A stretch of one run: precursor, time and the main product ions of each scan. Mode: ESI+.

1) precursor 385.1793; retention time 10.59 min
{"msms": {"95.0852": 37, "97.0639": 38, "99.0421": 18, "109.0641": 65, "109.1002": 25, "121.0998": 23, "123.0408": 66, "123.0784": 50, "123.1141": 20, "124.0855": 24, "137.0571": 16, "137.0950": 19, "139.0737": 23, "145.0997": 16, "159.1162": 20, "161.1313": 19, "179.0686": 19, "181.0827": 35, "183.0606": 67, "197.0753": 26, "255.1168": 100, "385.1771": 28}}

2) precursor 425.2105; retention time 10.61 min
{"msms": {"109.0643": 15, "121.0614": 14, "121.0990": 15, "123.0401": 22, "123.0797": 34, "124.0857": 43, "137.0945": 17, "149.0939": 23, "163.1100": 33, "165.0890": 100, "177.0875": 34, "179.0676": 20, "181.0820": 29, "183.0600": 14, "191.1066": 17, "195.0970": 17, "205.1203": 25, "209.0768": 18, "219.1361": 14, "223.0918": 20, "237.1068": 32, "423.2311": 14}}

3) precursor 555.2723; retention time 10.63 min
{"msms": {"97.0641": 36, "109.0993": 36, "123.0406": 100, "123.0792": 53, "124.0852": 33, "137.0562": 35, "151.0722": 30, "181.0820": 82, "195.0968": 48, "209.0763": 68, "223.0929": 33, "237.1077": 63, "251.1207": 31, "255.1184": 39, "270.2776": 51, "295.1133": 34, "295.1482": 48, "309.1638": 33, "538.5130": 58, "551.6296": 32, "552.6299": 94, "553.2625": 34}}

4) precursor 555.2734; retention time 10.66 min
{"msms": {"123.0401": 100, "123.0798": 29, "137.0566": 48, "181.0820": 52, "193.0822": 28, "195.0980": 36, "197.0770": 39, "209.0766": 42, "223.0930": 33, "235.1270": 28, "237.1087": 43, "251.1243": 31, "252.2677": 28, "253.1050": 28, "255.1170": 28, "270.2777": 54, "295.1472": 34, "311.1444": 37, "520.5097": 33, "538.5161": 62, "539.5214": 37, "552.6291": 51}}

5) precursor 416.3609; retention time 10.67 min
{"msms": {"95.0849": 2, "97.0641": 2, "111.0418": 2, "122.0720": 2, "123.0403": 3, "123.0788": 6, "135.0788": 2, "137.0567": 2, "137.0940": 2, "150.0661": 16, "151.0740": 100, "152.0787": 13, "163.1098": 2, "164.0809": 4, "169.0828": 2, "177.0895": 8, "178.0931": 2, "191.1049": 21, "192.1085": 4, "205.1211": 3, "209.0761": 2, "416.3618": 25}}

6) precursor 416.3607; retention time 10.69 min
{"msms": {"95.0846": 2, "111.0415": 1, "119.0842": 2, "122.0716": 3, "123.0414": 2, "123.0800": 6, "135.0785": 3, "137.0557": 2, "150.0659": 15, "151.0740": 100, "152.0792": 15, "163.0724": 2, "163.1103": 2, "164.0810": 4, "165.0884": 2, "177.0892": 8, "191.1047": 17, "192.1097": 3, "205.1193": 2, "209.0769": 2, "255.1200": 2, "416.3605": 21}}

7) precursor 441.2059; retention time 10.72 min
{"msms": {"97.0642": 27, "109.0644": 23, "123.0404": 100, "123.0800": 80, "123.1143": 34, "124.0862": 77, "137.0546": 28, "139.0737": 23, "165.0897": 28, "177.0886": 25, "179.0663": 34, "181.0827": 73, "193.0833": 39, "195.1004": 29, "197.0768": 28, "209.0767": 36, "235.1292": 25, "237.1071": 67, "251.1225": 29, "255.1169": 34, "267.1173": 31, "439.2225": 34}}

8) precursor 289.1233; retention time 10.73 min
{"msms": {"81.0721": 6, "93.0691": 12, "95.0854": 9, "97.0610": 10, "99.0436": 6, "99.0783": 6, "109.0637": 7, "110.0649": 7, "111.0426": 7, "121.0618": 6, "123.0791": 41, "131.0823": 7, "137.0985": 15, "138.1016": 6, "142.0761": 6, "151.1067": 8, "153.0889": 7, "159.1138": 7, "169.0856": 12, "175.1054": 6, "179.1064": 9, "289.1230": 100}}

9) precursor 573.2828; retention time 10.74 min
{"msms": {"97.0641": 43, "123.0399": 100, "123.0814": 50, "124.0849": 32, "137.0566": 38, "137.0935": 31, "169.0824": 30, "181.0820": 61, "183.0614": 45, "195.0965": 34, "197.0761": 45, "209.0767": 29, "211.0915": 32, "237.1069": 39, "255.1173": 49, "267.1173": 57, "295.1494": 35, "313.1573": 49, "329.1533": 71, "571.2810": 28, "571.4716": 31, "573.2809": 28}}

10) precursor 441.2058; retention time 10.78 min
{"msms": {"97.0643": 41, "121.0993": 31, "123.0402": 80, "123.0785": 84, "124.0856": 100, "137.0557": 38, "137.0957": 33, "139.0739": 45, "177.0877": 30, "179.0650": 37, "179.1053": 55, "181.0828": 47, "183.0601": 48, "195.0971": 34, "197.0788": 28, "209.0787": 30, "235.1306": 32, "237.1067": 39, "251.1243": 35, "255.1200": 47, "267.1169": 29, "439.2212": 27}}

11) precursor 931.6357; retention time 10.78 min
{"msms": {"99.0427": 4, "99.0802": 5, "115.0741": 4, "117.0900": 20, "123.0408": 5, "123.0795": 6, "131.0701": 4, "133.0855": 4, "157.1207": 6, "175.1312": 17, "186.1227": 10, "193.0816": 3, "197.0782": 5, "209.0767": 6, "233.1729": 13, "253.1008": 4, "255.1220": 6, "267.1139": 5, "295.1459": 6, "325.1561": 3, "563.3732": 4, "931.6348": 100}}

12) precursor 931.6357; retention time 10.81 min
{"msms": {"81.0310": 4, "87.0427": 4, "99.0785": 5, "115.0749": 4, "117.0895": 14, "123.0409": 5, "123.0781": 4, "133.0851": 4, "157.0844": 5, "157.1001": 4, "157.1210": 8, "175.1301": 17, "215.1416": 5, "223.0915": 5, "233.1736": 8, "251.1236": 4, "253.1045": 4, "255.1187": 8, "389.2422": 4, "621.4167": 6, "679.4550": 4, "931.6345": 100}}

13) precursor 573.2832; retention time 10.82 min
{"msms": {"97.0645": 63, "123.0404": 100, "123.0789": 58, "124.0837": 28, "137.0574": 51, "137.0938": 29, "139.0743": 38, "179.1037": 47, "181.0825": 62, "183.0619": 27, "193.0840": 28, "195.0986": 38, "197.0757": 52, "209.0772": 33, "235.1295": 30, "237.1063": 34, "255.1197": 60, "267.1168": 28, "311.1401": 28, "313.1594": 39, "329.1527": 86, "571.4967": 29}}

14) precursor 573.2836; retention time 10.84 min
{"msms": {"97.0634": 48, "109.0636": 28, "123.0399": 84, "123.0795": 62, "124.0852": 28, "137.0565": 60, "139.0738": 43, "153.0890": 35, "165.0510": 28, "181.0816": 61, "183.0608": 36, "195.0977": 62, "197.0769": 61, "209.0769": 36, "211.0938": 27, "251.1224": 29, "255.1182": 60, "295.1457": 30, "311.1444": 48, "325.1614": 30, "329.1546": 100, "571.5010": 89}}

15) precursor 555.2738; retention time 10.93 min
{"msms": {"97.0635": 39, "109.0634": 33, "123.0408": 69, "123.0793": 35, "124.0856": 100, "137.0563": 33, "163.0717": 29, "177.0873": 30, "179.1032": 38, "181.0838": 51, "183.0592": 31, "195.1010": 33, "197.0762": 48, "223.0921": 30, "235.1289": 42, "237.1080": 53, "251.1229": 45, "253.1056": 33, "255.1204": 36, "295.1507": 38, "552.6326": 73, "553.2939": 34}}

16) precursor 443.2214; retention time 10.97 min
{"msms": {"97.0637": 33, "109.0650": 21, "109.1012": 23, "113.0588": 20, "123.0405": 63, "123.0796": 100, "124.0863": 93, "137.0571": 26, "137.0952": 21, "165.0906": 26, "177.0860": 28, "179.0667": 29, "181.0844": 33, "183.0620": 30, "193.0804": 23, "195.1000": 29, "197.0742": 23, "235.1286": 22, "237.1077": 48, "237.1421": 20, "255.1194": 48, "443.2216": 22}}

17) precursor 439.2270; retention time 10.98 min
{"msms": {"101.0600": 19, "107.0855": 17, "109.1003": 35, "123.0408": 31, "123.0798": 37, "124.0861": 100, "137.0550": 18, "139.0747": 27, "159.1161": 17, "179.0648": 24, "181.0837": 28, "193.0811": 23, "195.0987": 17, "197.0778": 19, "209.0771": 28, "223.0893": 18, "237.1077": 31, "249.1073": 17, "251.0894": 20, "251.1232": 18, "437.2125": 24, "439.2279": 28}}

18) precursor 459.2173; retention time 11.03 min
{"msms": {"95.0852": 18, "97.0646": 30, "99.0431": 32, "109.0641": 26, "123.0403": 31, "123.0796": 100, "124.0867": 32, "137.0571": 24, "137.0956": 29, "139.0739": 32, "139.1101": 20, "165.0898": 22, "179.1028": 26, "181.0819": 23, "183.0622": 32, "193.0814": 20, "195.0999": 35, "197.0756": 41, "253.1043": 22, "255.1210": 48, "269.1336": 20, "329.1565": 19}}

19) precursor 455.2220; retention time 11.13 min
{"msms": {"97.0652": 33, "109.1005": 27, "113.0592": 23, "121.0608": 22, "121.0999": 26, "123.0392": 29, "123.0799": 63, "124.0849": 100, "135.0792": 20, "137.0576": 29, "137.0955": 22, "165.0892": 18, "179.0661": 20, "179.1031": 19, "181.0830": 28, "183.0622": 25, "193.0829": 17, "197.0776": 22, "209.0779": 40, "237.1084": 22, "255.1170": 22, "455.2214": 20}}

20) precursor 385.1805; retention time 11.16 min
{"msms": {"95.0856": 20, "107.0846": 17, "109.0637": 24, "109.0996": 22, "111.0789": 17, "113.0586": 20, "121.1011": 31, "123.0399": 48, "123.0797": 71, "124.0846": 35, "125.0194": 17, "137.0566": 34, "137.0952": 36, "153.0908": 17, "169.0854": 22, "179.0658": 23, "179.1058": 19, "181.0836": 21, "183.0625": 64, "197.0757": 22, "237.1076": 20, "255.1163": 100}}

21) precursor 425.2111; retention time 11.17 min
{"msms": {"97.0640": 19, "109.1012": 23, "111.0786": 21, "121.0611": 18, "123.0426": 26, "123.0801": 57, "123.1164": 19, "124.0855": 100, "125.0952": 20, "165.0881": 34, "179.0667": 24, "179.1050": 25, "181.0824": 30, "183.0607": 26, "193.0808": 21, "195.0973": 31, "209.0756": 21, "223.0921": 25, "235.1256": 29, "237.1071": 29, "295.1491": 31, "423.1948": 30}}

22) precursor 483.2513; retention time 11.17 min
{"msms": {"97.0636": 14, "123.0414": 45, "123.0800": 41, "124.0857": 100, "137.0572": 22, "137.0960": 14, "163.0724": 16, "177.0860": 20, "179.0663": 20, "179.1041": 15, "181.0830": 25, "193.0834": 15, "209.0770": 20, "235.1292": 26, "237.1073": 25, "251.1237": 14, "255.1134": 14, "277.1377": 13, "295.1500": 18, "481.2395": 19, "481.2730": 14, "483.2534": 14}}

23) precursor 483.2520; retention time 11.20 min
{"msms": {"95.0849": 16, "99.0439": 14, "107.0855": 12, "109.1003": 13, "121.0610": 13, "123.0402": 39, "123.0791": 45, "123.1165": 15, "124.0859": 100, "135.0766": 11, "137.0963": 13, "139.0743": 12, "179.0654": 16, "179.1057": 15, "181.0830": 24, "195.0981": 23, "221.1134": 13, "235.1303": 18, "237.1064": 36, "295.1470": 23, "481.2313": 11, "481.2606": 11}}

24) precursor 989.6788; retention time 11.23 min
{"msms": {"99.0791": 4, "115.0731": 7, "117.0902": 8, "123.0396": 3, "157.1195": 9, "175.1318": 14, "186.1217": 4, "195.0961": 3, "197.0779": 4, "209.0733": 3, "215.1435": 3, "233.1728": 9, "389.2497": 4, "429.2796": 4, "447.2868": 4, "505.3328": 3, "621.4097": 5, "679.4539": 4, "737.4902": 4, "795.5252": 3, "853.5947": 3, "989.6814": 100}}

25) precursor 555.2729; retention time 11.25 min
{"msms": {"97.0645": 39, "109.1012": 24, "123.0407": 29, "123.0796": 78, "123.1181": 24, "124.0861": 100, "169.0837": 23, "177.0890": 22, "179.0680": 29, "181.0840": 44, "195.1001": 42, "197.0777": 36, "209.0767": 41, "221.1134": 22, "237.1073": 48, "251.1233": 27, "255.1174": 36, "295.1507": 23, "307.1498": 27, "311.1440": 31, "552.6329": 70, "553.2857": 28}}

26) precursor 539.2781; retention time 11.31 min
{"msms": {"97.0642": 17, "99.0430": 19, "109.1004": 20, "113.0571": 18, "123.0416": 32, "123.0791": 60, "124.0853": 51, "137.0565": 23, "177.0869": 25, "179.1013": 16, "181.0810": 27, "181.1220": 19, "193.0835": 23, "209.0740": 18, "221.1119": 17, "235.1298": 17, "251.1241": 22, "279.1207": 17, "282.2766": 100, "293.1347": 26, "295.1460": 21, "537.2611": 25}}

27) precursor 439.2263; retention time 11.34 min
{"msms": {"97.0644": 21, "123.0405": 22, "123.0797": 30, "123.1161": 16, "124.0855": 100, "125.0945": 17, "137.0959": 17, "139.0717": 20, "177.0906": 17, "181.0807": 22, "193.0825": 18, "195.0966": 24, "197.0779": 17, "209.0786": 18, "221.1122": 20, "235.1277": 20, "237.1083": 35, "251.1239": 16, "255.1186": 19, "267.1168": 16, "437.2216": 21, "439.2265": 16}}

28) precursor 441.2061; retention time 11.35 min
{"msms": {"95.0850": 28, "97.0641": 37, "109.1004": 27, "121.1007": 26, "123.0415": 59, "123.0796": 83, "124.0851": 100, "137.0561": 19, "137.0951": 19, "139.0744": 20, "151.0722": 18, "179.0661": 17, "179.1040": 17, "181.0817": 30, "183.0632": 20, "209.0760": 25, "223.0943": 19, "235.1289": 24, "237.1074": 40, "237.1419": 18, "255.1168": 27, "439.2233": 19}}

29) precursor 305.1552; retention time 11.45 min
{"msms": {"95.0851": 10, "97.0652": 3, "101.0576": 5, "109.0627": 10, "119.0825": 5, "121.0991": 4, "123.0782": 6, "125.0947": 3, "133.0648": 4, "135.0795": 5, "139.1138": 4, "149.0959": 4, "155.1075": 3, "161.0961": 5, "167.1052": 4, "169.0838": 5, "249.1106": 4, "261.1398": 4, "303.1360": 26, "305.1543": 100}}

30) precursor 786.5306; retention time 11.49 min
{"msms": {"123.0409": 14, "124.0862": 100, "125.0883": 8, "137.0570": 10, "181.0824": 7, "197.0769": 8, "209.0773": 12, "223.0963": 8, "235.1287": 8, "237.1066": 8, "255.1216": 13, "369.1872": 8, "385.1803": 9, "387.1922": 7, "495.2636": 32, "496.2673": 11, "551.3250": 41, "552.3247": 24, "607.3900": 42, "608.3859": 19, "663.4498": 36, "664.4542": 20}}

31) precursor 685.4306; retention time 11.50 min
{"msms": {"97.0650": 7, "123.0402": 7, "123.0797": 8, "137.0559": 4, "139.0725": 5, "179.1042": 4, "181.0804": 7, "195.0973": 5, "197.0779": 10, "209.0758": 7, "223.0940": 4, "237.1082": 8, "255.1165": 8, "295.1494": 4, "323.1442": 6, "325.1630": 5, "329.1541": 12, "341.1541": 4, "365.1925": 4, "381.1858": 6, "387.1977": 4, "685.4333": 100}}

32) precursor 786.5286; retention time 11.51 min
{"msms": {"117.0898": 7, "122.0950": 8, "123.0398": 7, "123.0812": 7, "124.0862": 100, "125.0899": 8, "181.0818": 6, "195.0988": 5, "197.0758": 9, "255.1167": 5, "369.1849": 6, "403.1915": 5, "439.2030": 7, "495.2638": 35, "496.2656": 15, "551.3239": 47, "552.3307": 17, "607.3878": 51, "608.3906": 23, "663.4495": 41, "664.4510": 23, "665.4541": 6}}

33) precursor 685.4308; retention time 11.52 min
{"msms": {"97.0635": 3, "123.0417": 7, "123.0787": 5, "124.0845": 2, "181.0825": 5, "183.0609": 5, "195.0968": 3, "197.0765": 4, "237.1091": 3, "253.1023": 3, "255.1180": 5, "267.1184": 3, "295.1489": 3, "309.1313": 2, "329.1542": 8, "341.1523": 2, "343.1705": 2, "369.1851": 2, "381.1891": 3, "385.1851": 3, "683.3539": 3, "685.4309": 100}}

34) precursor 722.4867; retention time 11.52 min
{"msms": {"123.0416": 4, "123.0805": 5, "197.0784": 4, "209.0774": 4, "255.1177": 5, "329.1550": 5, "439.2030": 17, "440.2036": 4, "495.2637": 96, "496.2679": 27, "497.2715": 4, "551.3243": 100, "552.3299": 38, "553.3330": 7, "607.3884": 91, "608.3918": 39, "609.3971": 8, "663.4493": 63, "664.4532": 29, "665.4562": 9, "685.4308": 32, "686.4363": 8}}

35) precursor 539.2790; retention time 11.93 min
{"msms": {"123.0412": 17, "123.0799": 12, "124.0867": 10, "137.0560": 9, "139.0752": 7, "179.0663": 6, "181.0824": 16, "195.0958": 13, "197.0785": 6, "209.0783": 12, "221.1129": 7, "223.0922": 9, "237.1088": 12, "251.1245": 7, "267.1205": 6, "281.2944": 18, "282.2780": 100, "283.2825": 19, "293.1388": 9, "295.1499": 8, "299.3004": 18, "537.2628": 9}}

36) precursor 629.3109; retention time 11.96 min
{"msms": {"123.0406": 42, "137.0559": 20, "181.0829": 48, "183.0635": 26, "193.0836": 21, "195.0976": 30, "197.0753": 38, "209.0787": 41, "223.0921": 26, "237.1088": 25, "251.1273": 19, "253.1057": 20, "255.1180": 46, "267.1187": 24, "295.1491": 20, "311.1461": 28, "313.1637": 22, "323.1444": 35, "325.1641": 25, "329.1558": 100, "367.1716": 19, "627.3278": 20}}

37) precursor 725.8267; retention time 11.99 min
{"msms": {"123.0411": 24, "137.0577": 13, "181.0837": 9, "195.0959": 9, "197.0800": 7, "209.0778": 14, "211.0944": 7, "223.0924": 9, "235.1282": 7, "237.1103": 15, "239.0895": 8, "253.1036": 6, "255.1206": 10, "267.1210": 9, "293.1335": 7, "295.1508": 8, "329.1560": 15, "369.1848": 11, "381.1854": 7, "403.1947": 7, "685.4323": 7, "725.8258": 100}}

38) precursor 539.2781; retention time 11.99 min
{"msms": {"123.0415": 52, "124.0851": 23, "137.0572": 14, "163.0727": 12, "177.0896": 10, "181.0814": 20, "193.0823": 19, "195.0985": 20, "209.0780": 19, "223.0915": 15, "237.1097": 22, "251.1237": 14, "253.1042": 11, "253.1398": 12, "281.2963": 25, "282.2789": 100, "283.2815": 25, "295.1122": 13, "295.1494": 21, "299.3027": 24, "309.1675": 11, "537.2896": 11}}

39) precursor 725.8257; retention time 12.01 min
{"msms": {"123.0419": 14, "137.0568": 11, "181.0823": 9, "195.0999": 9, "197.0781": 10, "209.0770": 15, "223.0924": 10, "235.1330": 7, "237.1059": 15, "255.1196": 16, "267.1194": 9, "311.1415": 7, "329.1556": 9, "343.1701": 6, "365.1913": 13, "369.1848": 12, "383.1647": 7, "397.1812": 6, "403.1970": 6, "425.2133": 6, "685.4373": 6, "725.8265": 100}}

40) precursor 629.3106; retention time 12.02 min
{"msms": {"123.0413": 91, "137.0570": 42, "181.0822": 50, "183.0619": 36, "193.0818": 34, "195.0984": 30, "197.0776": 53, "209.0789": 30, "237.1088": 42, "253.1011": 33, "255.1199": 47, "295.1496": 29, "309.1303": 25, "311.1440": 33, "313.1601": 37, "323.1450": 28, "325.1630": 38, "327.1389": 25, "329.1549": 100, "341.1559": 49, "627.2964": 25, "629.3132": 26}}

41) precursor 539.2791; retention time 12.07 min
{"msms": {"123.0416": 56, "137.0568": 36, "181.0831": 43, "193.0836": 27, "195.0974": 31, "209.0762": 26, "221.1144": 23, "223.0935": 21, "235.1323": 22, "237.1096": 44, "253.1017": 29, "265.1025": 20, "267.1223": 19, "277.1391": 26, "281.2922": 24, "282.2777": 100, "283.2812": 25, "295.1129": 23, "295.1499": 39, "299.3046": 31, "307.1506": 21, "537.2497": 19}}

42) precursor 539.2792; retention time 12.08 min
{"msms": {"123.0420": 44, "123.0790": 23, "137.0553": 28, "177.0893": 19, "179.1032": 17, "181.0818": 45, "193.0814": 24, "195.0982": 32, "197.0792": 19, "209.0786": 22, "221.1126": 20, "223.0928": 26, "235.1277": 15, "237.1095": 36, "255.1201": 15, "282.2797": 100, "293.1366": 22, "295.1534": 16, "299.3038": 17, "309.1642": 18, "537.2629": 26, "539.2842": 18}}

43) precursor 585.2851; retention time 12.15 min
{"msms": {"123.0413": 96, "137.0566": 45, "181.0824": 56, "193.0820": 35, "195.0979": 51, "197.0778": 51, "209.0772": 72, "211.0948": 26, "221.1122": 26, "223.0914": 30, "237.1096": 38, "251.1244": 29, "253.1397": 26, "255.1194": 50, "267.1202": 47, "283.1155": 28, "295.1146": 31, "311.1465": 47, "329.1565": 100, "341.1563": 29, "583.2594": 25, "585.2903": 34}}

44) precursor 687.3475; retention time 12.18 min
{"msms": {"123.0415": 55, "137.0561": 26, "181.0816": 32, "193.0840": 20, "195.0990": 32, "197.0786": 44, "209.0774": 52, "221.1132": 20, "223.0940": 26, "237.1089": 32, "253.1047": 24, "255.1198": 52, "267.1212": 26, "311.1453": 27, "313.1637": 24, "325.1588": 23, "329.1555": 100, "341.1572": 33, "369.1887": 26, "385.1817": 37, "387.1966": 22, "685.4351": 32}}

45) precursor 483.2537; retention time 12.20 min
{"msms": {"123.0417": 100, "123.0812": 25, "137.0570": 38, "165.0518": 25, "179.0666": 26, "181.0828": 58, "193.0825": 37, "195.0984": 32, "197.0793": 37, "209.0791": 50, "223.0933": 38, "235.1297": 42, "237.1096": 66, "239.0893": 27, "251.1247": 32, "255.1160": 28, "277.1443": 29, "293.1348": 27, "295.1509": 47, "351.1779": 48, "481.2424": 39, "483.2540": 32}}

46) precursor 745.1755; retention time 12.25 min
{"msms": {"123.0419": 19, "137.0567": 11, "181.0827": 12, "195.0993": 14, "197.0780": 17, "209.0784": 10, "237.1083": 8, "255.1189": 21, "267.1197": 6, "283.1125": 7, "311.1438": 8, "329.1552": 16, "341.1577": 6, "369.1861": 7, "385.1854": 12, "387.1981": 9, "399.1976": 7, "403.1956": 8, "441.2057": 6, "443.2261": 7, "743.3735": 7, "745.1738": 100}}

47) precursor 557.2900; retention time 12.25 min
{"msms": {"123.0416": 100, "137.0570": 43, "179.1041": 31, "181.0829": 90, "193.0811": 34, "195.0990": 46, "197.0793": 42, "209.0770": 40, "211.0921": 25, "221.1125": 25, "223.0929": 49, "235.1315": 35, "237.1096": 42, "251.1249": 36, "255.1183": 34, "267.1214": 36, "295.1499": 43, "309.1658": 30, "311.1432": 36, "313.1632": 25, "555.2747": 29, "557.2958": 28}}

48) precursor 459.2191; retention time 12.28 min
{"msms": {"123.0409": 100, "137.0577": 39, "139.0740": 20, "177.0869": 16, "179.0686": 31, "181.0845": 27, "183.0637": 35, "193.0831": 15, "195.0969": 24, "197.0792": 59, "209.0770": 26, "211.0930": 19, "223.0934": 25, "237.1093": 25, "239.0897": 25, "255.1186": 74, "267.1212": 27, "269.1323": 32, "271.1132": 16, "325.1642": 30, "329.1519": 19, "457.3479": 15}}

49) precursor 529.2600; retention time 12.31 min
{"msms": {"123.0409": 100, "137.0565": 43, "179.0682": 25, "181.0838": 59, "183.0627": 30, "193.0820": 28, "195.0963": 38, "197.0776": 52, "209.0769": 78, "211.0933": 23, "223.0943": 26, "237.1072": 25, "253.1045": 22, "255.1206": 48, "267.1212": 31, "281.1354": 22, "283.1151": 23, "325.1643": 22, "329.1573": 27, "341.1595": 24, "527.2532": 26, "529.2618": 22}}

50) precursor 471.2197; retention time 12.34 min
{"msms": {"123.0415": 67, "123.0795": 20, "165.0520": 18, "181.0836": 38, "193.0852": 18, "194.0877": 17, "195.0988": 31, "197.0780": 36, "207.0983": 28, "209.0787": 100, "223.0921": 30, "237.1109": 27, "239.0869": 18, "253.1393": 18, "255.1204": 38, "265.1043": 17, "267.1199": 33, "269.1355": 22, "281.1358": 32, "283.1144": 19, "469.2399": 30, "471.2188": 29}}

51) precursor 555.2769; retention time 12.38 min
{"msms": {"123.0421": 100, "137.0574": 55, "179.0670": 34, "181.0822": 64, "193.0827": 54, "195.0997": 62, "197.0780": 51, "209.0777": 39, "221.1138": 34, "223.0938": 38, "237.1100": 70, "251.1264": 45, "253.1019": 27, "255.1199": 38, "295.1536": 37, "309.1656": 38, "311.1491": 38, "551.6324": 29, "552.6378": 76, "553.2670": 27, "553.2990": 38, "555.2833": 29}}

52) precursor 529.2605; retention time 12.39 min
{"msms": {"121.0637": 21, "123.0420": 100, "137.0576": 42, "181.0824": 50, "183.0632": 23, "193.0833": 28, "195.0979": 31, "197.0789": 51, "207.0983": 31, "209.0784": 61, "211.0951": 22, "221.1140": 19, "223.0949": 51, "237.1102": 39, "251.1248": 23, "255.1207": 44, "267.1204": 44, "325.1628": 24, "329.1549": 23, "339.1761": 22, "527.2388": 22, "529.2598": 20}}

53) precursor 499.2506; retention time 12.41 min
{"msms": {"123.0416": 100, "137.0563": 50, "163.0731": 25, "165.0517": 25, "177.0911": 29, "179.0679": 42, "181.0833": 69, "183.0638": 39, "193.0843": 34, "195.1003": 46, "197.0788": 62, "209.0786": 51, "223.0957": 41, "235.1306": 32, "237.1100": 78, "251.1273": 39, "253.1045": 31, "255.1201": 40, "267.1207": 43, "295.1514": 58, "497.2272": 33, "499.2533": 46}}

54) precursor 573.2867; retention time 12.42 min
{"msms": {"123.0413": 100, "137.0577": 59, "164.0782": 20, "179.0675": 21, "181.0823": 49, "183.0652": 20, "195.0989": 40, "197.0779": 68, "209.0778": 42, "211.0946": 31, "223.0930": 35, "237.1099": 39, "253.1056": 25, "253.1418": 20, "255.1204": 66, "267.1195": 25, "295.1524": 35, "311.1497": 28, "313.1606": 32, "329.1567": 72, "330.1634": 21, "571.2896": 28}}

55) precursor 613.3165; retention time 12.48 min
{"msms": {"123.0423": 100, "137.0576": 42, "179.0671": 26, "181.0838": 62, "193.0838": 39, "195.0991": 43, "197.0789": 55, "209.0782": 56, "221.1109": 25, "223.0945": 52, "237.1106": 42, "251.1249": 25, "253.1054": 27, "255.1213": 39, "295.1511": 39, "311.1461": 46, "313.1625": 45, "323.1461": 30, "329.1583": 78, "341.1582": 42, "353.1525": 25, "611.3000": 29}}

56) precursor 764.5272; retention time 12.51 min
{"msms": {"123.0408": 14, "137.0578": 12, "181.0836": 9, "195.1002": 10, "197.0786": 10, "209.0795": 12, "255.1204": 15, "267.1197": 9, "329.1548": 12, "341.1581": 7, "381.1921": 7, "385.1807": 10, "387.1987": 9, "403.1959": 9, "415.1958": 7, "761.5108": 6, "762.0031": 10, "762.2569": 21, "762.4993": 14, "762.7553": 11, "763.0115": 7, "764.5244": 100}}

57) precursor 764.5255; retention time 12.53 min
{"msms": {"123.0427": 18, "137.0576": 9, "181.0842": 9, "195.0984": 6, "197.0781": 10, "209.0796": 10, "211.0953": 7, "223.0945": 8, "237.1106": 8, "255.1219": 15, "329.1568": 10, "341.1595": 8, "381.1888": 7, "387.2010": 11, "403.1965": 11, "761.5073": 6, "761.7451": 6, "762.0077": 11, "762.2577": 18, "762.5082": 7, "762.7496": 8, "764.5243": 100}}

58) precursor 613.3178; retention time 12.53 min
{"msms": {"123.0418": 100, "137.0580": 73, "181.0838": 80, "195.1010": 55, "197.0773": 34, "209.0775": 71, "223.0940": 37, "237.1110": 59, "253.1048": 38, "255.1208": 63, "267.1208": 38, "295.1515": 48, "309.1346": 40, "309.1671": 38, "311.1482": 60, "313.1615": 50, "325.1618": 41, "329.1591": 90, "339.1433": 37, "341.1584": 51, "369.1871": 37, "611.3066": 40}}

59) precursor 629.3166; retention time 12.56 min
{"msms": {"123.0424": 58, "137.0573": 34, "181.0841": 40, "183.0636": 27, "195.0969": 25, "197.0780": 36, "209.0784": 47, "211.0949": 20, "223.0938": 20, "235.1305": 22, "237.1108": 30, "251.1238": 23, "255.1208": 53, "267.1190": 21, "295.1545": 22, "311.1455": 36, "313.1617": 28, "323.1477": 41, "325.1631": 31, "329.1578": 100, "341.1602": 26, "627.3326": 23}}

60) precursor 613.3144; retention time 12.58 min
{"msms": {"123.0422": 100, "137.0571": 33, "179.0680": 29, "181.0845": 73, "193.0846": 25, "195.0998": 59, "197.0780": 34, "209.0795": 33, "223.0943": 35, "237.1096": 58, "251.1251": 38, "253.1062": 39, "255.1216": 48, "267.1220": 35, "295.1513": 48, "309.1322": 25, "311.1455": 49, "313.1643": 39, "323.1449": 32, "329.1561": 81, "341.1581": 42, "611.3040": 37}}

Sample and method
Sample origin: Homo sapiens
Acquired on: maXis
Run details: method: C18 RP-UHPLC, positive ESI, Bruker maXis Impact HD; material: feces (swab extract); extract: 90% ethanol, resuspended in 50% methanol
Data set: feeding study
